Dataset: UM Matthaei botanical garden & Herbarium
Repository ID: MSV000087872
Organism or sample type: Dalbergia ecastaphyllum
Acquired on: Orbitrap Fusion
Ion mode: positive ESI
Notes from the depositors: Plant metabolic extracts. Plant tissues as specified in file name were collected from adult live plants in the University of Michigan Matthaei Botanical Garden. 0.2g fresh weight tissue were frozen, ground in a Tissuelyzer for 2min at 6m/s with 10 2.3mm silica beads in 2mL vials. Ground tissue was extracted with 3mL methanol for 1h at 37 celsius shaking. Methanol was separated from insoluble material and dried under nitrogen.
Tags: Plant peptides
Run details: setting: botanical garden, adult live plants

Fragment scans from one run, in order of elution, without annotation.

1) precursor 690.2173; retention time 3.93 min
	123.0442;102
	231.0647;69
	253.0489;32
	255.0644;40
	271.0598;123
	283.0600;289
	295.0605;43
	303.0858;79
	313.0707;32
	345.0972;96
	405.0966;999
	423.1069;201
	435.1073;486
	447.1061;62
	465.1179;53
	557.1439;136
	575.1542;156

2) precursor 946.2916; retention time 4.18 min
	116.0708;140
	231.0653;52
	269.0807;999
	271.0600;52
	373.0704;105
	377.1017;61
	391.0810;76
	393.0967;56
	403.0809;56
	449.1236;84
	507.1071;62
	509.1243;64
	525.1180;262
	527.1334;96
	543.1285;106
	661.1707;79
	677.1659;53
	679.1808;214

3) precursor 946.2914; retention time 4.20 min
	116.0708;114
	231.0649;36
	269.0806;999
	271.0592;38
	373.0707;65
	377.1025;34
	393.0968;45
	411.1073;53
	423.1078;31
	449.1229;82
	507.1101;33
	509.1227;49
	525.1174;120
	543.1259;36
	661.1685;41
	677.1644;31
	679.1793;147
	695.1782;30

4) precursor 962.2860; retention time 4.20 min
	231.0653;114
	269.0804;96
	285.0754;173
	325.0705;87
	373.0705;664
	403.0810;280
	405.0970;93
	415.0809;192
	423.1077;109
	447.1069;223
	465.1185;97
	507.1074;693
	525.1180;999
	537.1185;205
	543.1291;122
	659.1543;186
	677.1647;640
	695.1755;668

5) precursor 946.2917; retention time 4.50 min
	116.0709;158
	231.0654;88
	269.0807;999
	271.0599;77
	285.0758;106
	373.0710;226
	393.0971;70
	403.0817;88
	407.1135;113
	507.1076;186
	509.1237;85
	525.1183;360
	543.1287;84
	659.1528;69
	661.1700;123
	677.1660;178
	679.1810;363
	695.1767;164

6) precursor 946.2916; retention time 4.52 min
	116.0709;163
	231.0651;75
	269.0808;999
	285.0751;79
	373.0706;182
	393.0972;78
	403.0815;77
	407.1136;105
	411.1083;65
	449.1219;56
	507.1070;160
	509.1235;93
	525.1182;262
	543.1265;64
	661.1699;112
	677.1653;123
	679.1809;321
	695.1774;117

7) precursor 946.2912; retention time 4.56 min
	116.0708;274
	231.0652;101
	269.0807;999
	271.0597;99
	285.0751;73
	373.0705;232
	393.0971;79
	403.0815;77
	407.1133;96
	411.1066;93
	447.1074;68
	507.1071;197
	509.1232;99
	525.1176;295
	661.1708;138
	677.1647;160
	679.1804;314
	695.1752;113

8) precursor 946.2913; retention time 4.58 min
	116.0708;360
	231.0651;123
	264.1229;137
	269.0807;999
	285.0754;108
	373.0705;271
	402.1554;131
	403.0809;106
	407.1137;103
	447.1082;100
	507.1073;281
	509.1222;141
	525.1179;421
	543.1262;93
	661.1684;166
	677.1627;235
	679.1803;393
	695.1755;129

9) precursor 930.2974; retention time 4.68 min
	70.0658;90
	116.0708;183
	269.0806;999
	285.0759;97
	297.0756;189
	373.0693;123
	377.1014;221
	391.0794;76
	407.1123;237
	417.0960;63
	449.1219;165
	507.1065;77
	509.1220;108
	525.1190;165
	527.1321;140
	661.1678;151
	663.1859;195
	679.1808;284

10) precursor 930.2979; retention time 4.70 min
	116.0708;212
	269.0807;999
	285.0765;92
	297.0756;263
	373.0703;96
	377.1023;174
	391.0811;76
	407.1128;282
	417.0975;81
	433.1320;76
	449.1231;157
	509.1230;91
	525.1182;156
	527.1341;162
	543.1725;92
	661.1699;161
	663.1852;173
	679.1802;258

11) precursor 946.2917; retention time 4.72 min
	116.0708;112
	269.0806;999
	271.0599;39
	373.0707;75
	393.0963;49
	407.1125;59
	411.1074;58
	507.1075;55
	509.1234;46
	525.1179;87
	661.1698;41
	677.1647;35
	679.1803;145
	695.1769;35

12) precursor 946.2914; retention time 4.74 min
	116.0709;146
	231.0652;43
	264.1231;48
	269.0807;999
	271.0595;38
	285.0754;48
	373.0703;117
	393.0960;41
	403.0808;42
	411.1069;49
	507.1072;93
	509.1237;45
	513.1183;37
	525.1181;135
	661.1699;52
	677.1651;94
	679.1809;156
	695.1757;44

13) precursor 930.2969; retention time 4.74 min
	116.0708;313
	269.0806;999
	285.0756;138
	297.0758;199
	373.0701;182
	377.1014;196
	391.0798;128
	407.1115;307
	417.0966;109
	449.1242;203
	507.1084;113
	509.1235;216
	525.1185;226
	527.1337;219
	543.1696;103
	661.1701;218
	663.1864;294
	679.1801;314

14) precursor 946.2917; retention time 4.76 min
	116.0707;129
	231.0651;93
	269.0806;999
	285.0759;161
	373.0704;505
	403.0811;191
	415.0807;125
	447.1073;200
	507.1075;540
	509.1230;176
	525.1180;586
	537.1187;99
	543.1277;100
	659.1539;103
	661.1700;126
	677.1647;438
	679.1802;451
	695.1741;130

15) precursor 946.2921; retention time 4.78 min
	231.0652;171
	269.0807;999
	285.0757;214
	373.0703;608
	403.0811;251
	405.0957;125
	415.0808;183
	447.1078;245
	507.1075;643
	509.1228;251
	525.1180;732
	537.1176;168
	543.1278;128
	659.1555;131
	661.1707;143
	677.1650;547
	679.1805;639
	695.1756;161

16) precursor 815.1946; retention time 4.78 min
	207.0654;127
	231.0651;78
	269.0808;320
	295.0594;162
	297.0767;103
	373.0707;100
	377.1020;91
	391.0803;176
	403.0800;103
	433.0895;130
	467.1097;97
	511.1031;380
	525.1175;133
	553.1117;121
	585.1367;96
	645.1382;142
	663.1490;196
	815.1967;999

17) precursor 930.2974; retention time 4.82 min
	116.0709;261
	231.0658;74
	269.0808;999
	271.0604;88
	297.0762;140
	373.0703;147
	377.1022;221
	393.0975;81
	395.1126;77
	407.1129;162
	411.1080;86
	449.1235;147
	509.1233;137
	525.1177;146
	527.1326;133
	661.1722;137
	663.1840;153
	679.1801;379

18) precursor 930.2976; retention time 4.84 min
	116.0708;177
	269.0807;999
	271.0596;56
	297.0756;93
	373.0705;69
	377.1014;91
	393.0963;68
	395.1129;59
	407.1121;170
	411.1068;69
	449.1242;105
	509.1216;86
	525.1182;82
	527.1335;83
	543.1727;55
	661.1707;87
	663.1855;127
	679.1799;219

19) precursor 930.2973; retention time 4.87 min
	116.0709;153
	269.0807;999
	271.0605;57
	297.0756;51
	373.0712;57
	377.1017;47
	393.0965;54
	395.1123;50
	407.1128;176
	411.1081;51
	449.1230;56
	509.1234;68
	525.1179;73
	527.1330;58
	543.1689;71
	661.1713;64
	663.1855;86
	679.1804;144

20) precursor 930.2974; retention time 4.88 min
	116.0708;223
	259.0599;45
	269.0807;999
	271.0601;47
	297.0752;62
	373.0707;69
	377.1020;51
	395.1116;53
	407.1124;257
	417.0965;54
	449.1222;57
	509.1227;78
	525.1170;84
	527.1333;74
	543.1688;116
	661.1707;89
	663.1852;115
	679.1805;170

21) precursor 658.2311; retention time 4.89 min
	70.0658;403
	112.0872;157
	116.0709;34
	123.0445;44
	253.0491;43
	269.0807;446
	271.0601;361
	297.0757;999
	407.1124;584
	433.1280;335
	522.1859;63
	543.1647;372
	658.2396;319

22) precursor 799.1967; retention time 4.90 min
	269.0805;16
	375.0859;25
	391.0797;15
	433.0876;18
	493.0790;141
	509.1227;19
	511.0983;172
	523.0875;152
	535.0891;15
	537.1199;48
	569.1425;18
	629.1339;51
	645.1298;86
	647.1464;122
	663.1475;79
	689.1688;44
	781.1767;37
	799.2003;999

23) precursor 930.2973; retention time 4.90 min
	70.0658;53
	116.0708;288
	231.0649;60
	257.0810;53
	269.0807;999
	297.0757;124
	373.0706;72
	391.0810;73
	395.1122;92
	407.1125;487
	449.1240;59
	509.1229;77
	525.1188;112
	527.1345;109
	543.1690;207
	661.1701;139
	663.1859;153
	679.1806;210

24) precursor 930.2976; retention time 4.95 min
	116.0708;324
	231.0648;88
	269.0807;999
	271.0601;120
	373.0706;118
	377.1015;165
	391.0808;91
	393.0963;115
	395.1124;100
	407.1125;251
	411.1077;98
	449.1229;115
	509.1234;157
	525.1178;154
	527.1348;133
	661.1688;130
	663.1863;154
	679.1805;274

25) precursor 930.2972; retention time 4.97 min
	116.0708;213
	259.0600;70
	269.0806;999
	271.0599;77
	285.0758;57
	373.0703;115
	391.0805;99
	393.0965;78
	395.1123;59
	407.1118;98
	411.1070;99
	507.1065;52
	509.1230;131
	525.1180;108
	527.1335;145
	661.1705;135
	663.1858;166
	679.1805;217

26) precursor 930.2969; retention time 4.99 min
	116.0708;114
	259.0600;39
	269.0806;999
	271.0599;58
	373.0704;61
	393.0967;57
	395.1131;37
	407.1121;79
	411.1073;67
	509.1234;76
	525.1173;40
	527.1340;57
	543.1682;56
	661.1697;73
	663.1855;83
	679.1810;127

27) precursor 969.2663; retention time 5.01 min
	137.0598;63
	145.0284;71
	175.0389;44
	177.0546;999
	179.0702;102
	201.0545;95
	303.0499;614
	325.1071;95
	337.1079;64
	355.1178;138
	373.1275;68
	535.1804;59

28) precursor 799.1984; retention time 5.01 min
	147.0440;870
	269.0805;186
	297.0755;132
	353.0639;109
	371.0751;135
	375.0867;170
	391.0821;138
	395.0760;139
	433.0896;145
	437.0871;187
	493.0928;312
	509.1249;109
	511.1026;850
	515.1204;148
	537.1185;121
	645.1413;125
	663.1460;221
	799.1984;999

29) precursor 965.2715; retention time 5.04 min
	137.0598;164
	201.0545;255
	293.0810;48
	305.0806;330
	307.0964;88
	319.0971;53
	325.1070;462
	337.1068;999
	341.0656;167
	353.0653;196
	355.1178;115
	371.0759;190
	395.0754;193
	419.0772;69
	425.0873;70
	437.0867;77
	455.0964;94
	473.1078;181

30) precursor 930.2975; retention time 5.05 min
	116.0708;277
	231.0652;78
	259.0603;85
	269.0807;999
	297.0755;117
	373.0704;138
	391.0805;94
	393.0966;74
	395.1118;107
	407.1124;279
	417.0970;75
	509.1237;215
	525.1173;108
	527.1335;176
	543.1671;208
	661.1699;241
	663.1856;306
	679.1801;258

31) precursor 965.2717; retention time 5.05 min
	137.0596;157
	201.0543;254
	293.0799;45
	305.0806;314
	307.0960;88
	319.0966;45
	325.1068;467
	337.1067;999
	341.0652;174
	353.0651;186
	355.1175;140
	371.0759;213
	395.0758;179
	419.0753;66
	425.0873;72
	437.0869;77
	455.0963;82
	473.1070;196

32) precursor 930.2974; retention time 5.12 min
	70.0657;94
	116.0708;595
	264.1228;268
	269.0806;999
	379.0807;157
	391.0804;149
	395.1124;164
	407.1123;382
	509.1230;124
	515.1332;105
	525.1172;98
	527.1333;119
	543.1683;95
	658.2275;110
	661.1698;177
	663.1857;219
	667.1803;117
	679.1803;175

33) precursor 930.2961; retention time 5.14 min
	116.0708;239
	264.1233;88
	269.0806;999
	285.0754;93
	373.0707;119
	391.0816;95
	393.0948;59
	395.1122;105
	407.1118;154
	411.1077;68
	417.0968;94
	507.1087;65
	509.1234;96
	525.1180;153
	527.1338;128
	661.1693;146
	663.1860;203
	679.1786;202

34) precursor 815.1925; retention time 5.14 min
	255.0649;150
	269.0809;443
	297.0750;230
	375.0863;253
	391.0810;468
	403.0801;213
	417.0975;296
	433.0911;509
	493.0916;999
	509.1240;394
	511.0990;196
	523.1024;199
	525.1187;193
	567.1273;151
	585.1402;238
	645.1395;356
	663.1487;293
	815.1964;592

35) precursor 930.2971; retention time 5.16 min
	116.0708;142
	269.0807;999
	271.0598;44
	285.0762;52
	373.0692;64
	391.0808;61
	393.0967;47
	395.1130;62
	407.1111;76
	411.1070;60
	417.0961;46
	507.1047;39
	509.1224;80
	525.1179;94
	527.1340;67
	661.1703;80
	663.1840;106
	679.1809;146

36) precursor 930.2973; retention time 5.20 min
	116.0708;117
	231.0655;43
	257.0809;38
	269.0807;999
	271.0605;34
	285.0768;52
	373.0705;93
	391.0826;37
	395.1127;55
	407.1125;68
	417.0982;55
	507.1081;45
	509.1231;95
	525.1188;61
	527.1342;68
	661.1697;68
	663.1862;156
	679.1816;106

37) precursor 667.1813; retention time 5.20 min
	123.0443;142
	189.0551;157
	231.0656;201
	259.0596;175
	285.0757;126
	361.0707;999
	377.1017;524
	379.0811;653
	387.0867;259
	391.0808;611
	403.0811;154
	405.0968;498
	417.0965;358
	495.1066;209
	513.1185;656
	531.1287;195
	539.1336;223
	557.1454;127

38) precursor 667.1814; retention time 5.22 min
	123.0445;189
	189.0546;149
	231.0647;229
	259.0604;220
	361.0704;999
	377.1024;713
	379.0806;722
	387.0866;261
	391.0803;630
	403.0812;159
	405.0970;602
	417.0975;298
	495.1073;220
	497.1228;136
	513.1182;759
	515.1319;165
	531.1293;175
	539.1358;257

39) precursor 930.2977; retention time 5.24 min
	116.0707;127
	257.0802;52
	269.0808;999
	271.0594;53
	285.0760;70
	373.0694;150
	395.1117;65
	407.1116;106
	417.0929;86
	449.1222;46
	507.1088;68
	509.1258;128
	525.1164;101
	527.1303;85
	547.1576;47
	661.1710;109
	663.1862;197
	679.1796;162

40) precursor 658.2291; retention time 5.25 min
	123.0443;39
	271.0599;537
	297.0755;905
	407.1121;999
	433.1278;195
	543.1646;543

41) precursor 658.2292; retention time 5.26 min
	123.0442;43
	271.0600;452
	297.0757;732
	407.1124;999
	433.1276;148
	543.1646;569

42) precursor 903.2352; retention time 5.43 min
	147.0440;999
	341.0650;32
	353.0652;148
	371.0764;143
	395.0744;71
	419.0755;60
	437.0854;161
	461.0865;31
	473.1082;90
	539.1211;31
	619.1476;35

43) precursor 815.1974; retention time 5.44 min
	123.0441;413
	163.0394;169
	217.0494;193
	231.0651;999
	255.0654;146
	379.0822;123
	391.0807;157
	481.0925;381
	483.1102;129
	499.1005;546
	509.0861;988
	511.1020;893
	527.0953;903
	539.0978;607
	551.0980;128
	633.1376;185
	663.1493;273
	815.1983;281

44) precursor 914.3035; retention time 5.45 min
	116.0708;243
	253.0863;207
	257.0802;93
	259.0600;156
	269.0812;999
	285.0758;244
	297.0770;139
	336.9825;92
	337.0154;105
	373.0694;88
	377.1028;90
	395.1131;394
	407.1121;182
	509.1230;242
	527.1343;115
	543.1620;99
	663.1827;440
	746.3114;146

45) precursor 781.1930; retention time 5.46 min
	201.8037;24
	363.2376;24
	493.0915;610
	535.1047;24
	551.1350;92
	627.1292;88
	629.1419;138
	645.1354;295
	763.1835;53
	781.1903;999

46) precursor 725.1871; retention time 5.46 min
	123.0443;120
	163.0392;109
	231.0647;385
	267.0292;623
	285.0393;298
	297.0390;545
	301.0703;117
	309.0388;143
	315.0493;171
	343.0797;245
	403.0819;387
	419.0756;488
	421.0919;999
	433.0921;568
	437.0898;229
	449.0864;150
	555.1285;415
	573.1396;124

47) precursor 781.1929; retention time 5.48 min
	373.0702;31
	415.0816;37
	493.0919;684
	509.1222;51
	551.1334;70
	627.1288;80
	629.1420;139
	645.1378;374
	763.1785;108
	781.1912;999

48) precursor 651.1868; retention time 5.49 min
	158.1138;70
	163.0407;65
	189.0542;135
	238.7794;65
	259.0590;112
	361.0709;747
	361.1122;104
	363.0849;79
	377.1020;161
	379.0815;943
	387.0864;300
	389.1031;90
	405.0967;999
	431.1143;106
	497.1223;282
	515.1320;390
	541.1473;123
	651.1849;159

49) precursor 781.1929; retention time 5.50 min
	164.0286;24
	165.0919;24
	221.9978;26
	303.0500;72
	304.0528;44
	373.0714;36
	415.0804;47
	428.3466;24
	451.8451;27
	493.0919;609
	494.0992;32
	509.1232;38
	551.1351;80
	627.1282;79
	629.1464;185
	645.1393;392
	763.1823;101
	781.1910;999

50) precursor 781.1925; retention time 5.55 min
	96.1256;49
	113.0975;55
	336.9615;87
	336.9941;96
	493.0932;423
	551.1368;119
	627.1312;85
	629.1456;234
	645.1410;421
	746.2750;116
	763.1805;129
	781.1898;999

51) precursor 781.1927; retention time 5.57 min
	109.9101;50
	161.9591;68
	167.0699;100
	337.0153;117
	493.0909;504
	584.5182;79
	627.1320;98
	629.1421;241
	645.1389;365
	660.5293;76
	781.1915;999

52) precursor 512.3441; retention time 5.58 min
	60.0452;321
	69.0340;39
	102.0555;35
	104.0710;65
	188.0919;35
	206.1029;59
	224.1133;125
	278.2446;36
	296.2583;99
	314.2687;112
	332.2783;192
	350.2898;999
	392.2999;41
	473.5591;34
	481.0192;39
	494.3341;46
	512.3469;609

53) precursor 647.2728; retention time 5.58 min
	73.9708;53
	102.0434;62
	147.0433;80
	182.0936;72
	204.0639;74
	206.0813;69
	278.2356;62
	285.1229;999
	301.1176;166
	303.1340;675
	336.9170;69
	337.0230;104
	364.3548;67
	474.1689;89
	492.5863;75

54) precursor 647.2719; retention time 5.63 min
	140.0706;59
	204.0654;75
	206.0817;65
	243.1128;58
	285.1233;999
	301.1190;102
	303.1339;845
	313.1176;45
	345.1439;52
	474.1653;56
	615.2448;50

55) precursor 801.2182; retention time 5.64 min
	147.0440;126
	231.0652;461
	255.0649;202
	257.0815;244
	271.0603;228
	435.1071;186
	495.1072;999
	511.0971;146
	513.1167;474
	525.1197;374
	537.1157;177
	539.1324;148
	555.1281;199
	631.1658;211
	647.1540;677
	649.1674;144
	665.1638;544
	801.2075;874

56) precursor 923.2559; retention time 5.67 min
	231.0654;43
	241.0484;38
	259.0596;67
	328.9712;38
	332.0612;38
	359.0893;60
	361.0688;54
	377.1014;999
	379.0822;103
	405.0969;135
	463.0817;40
	481.0926;66
	487.9797;45
	498.8187;39
	515.1351;51
	617.1478;64
	633.1382;52
	747.4679;41

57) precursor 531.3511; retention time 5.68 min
	123.0442;86
	147.0441;31
	149.0596;33
	231.0649;44
	257.0806;39
	259.0600;745
	285.0756;999
	395.1126;559
	421.1277;101
	531.3506;504

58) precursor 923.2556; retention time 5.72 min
	123.0440;44
	359.0912;76
	361.0691;71
	377.1018;999
	379.0807;132
	403.0827;48
	405.0975;130
	463.0790;96
	481.0904;56
	507.1057;71
	515.1331;76
	553.2037;52
	615.1274;87
	617.1481;90
	633.1369;72

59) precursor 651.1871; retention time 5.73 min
	97.0290;58
	147.0436;89
	163.0389;67
	189.0552;100
	231.0655;92
	259.0602;108
	261.0756;73
	285.0754;76
	361.0708;639
	377.1020;204
	379.0807;774
	387.0857;221
	405.0967;999
	431.1091;82
	497.1237;182
	515.1333;314
	541.1513;130
	651.1837;93

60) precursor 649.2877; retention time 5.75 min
	148.0759;268
	166.0862;341
	271.1437;999
	289.1532;236
	303.1342;252
	313.1180;181
	319.1291;371
	329.1133;268
	361.0699;310
	373.0704;247
	391.0802;220
	403.0806;350
	436.1865;559
	452.1812;358
	495.1084;219
	513.1188;287
	575.2509;281
	617.2604;228
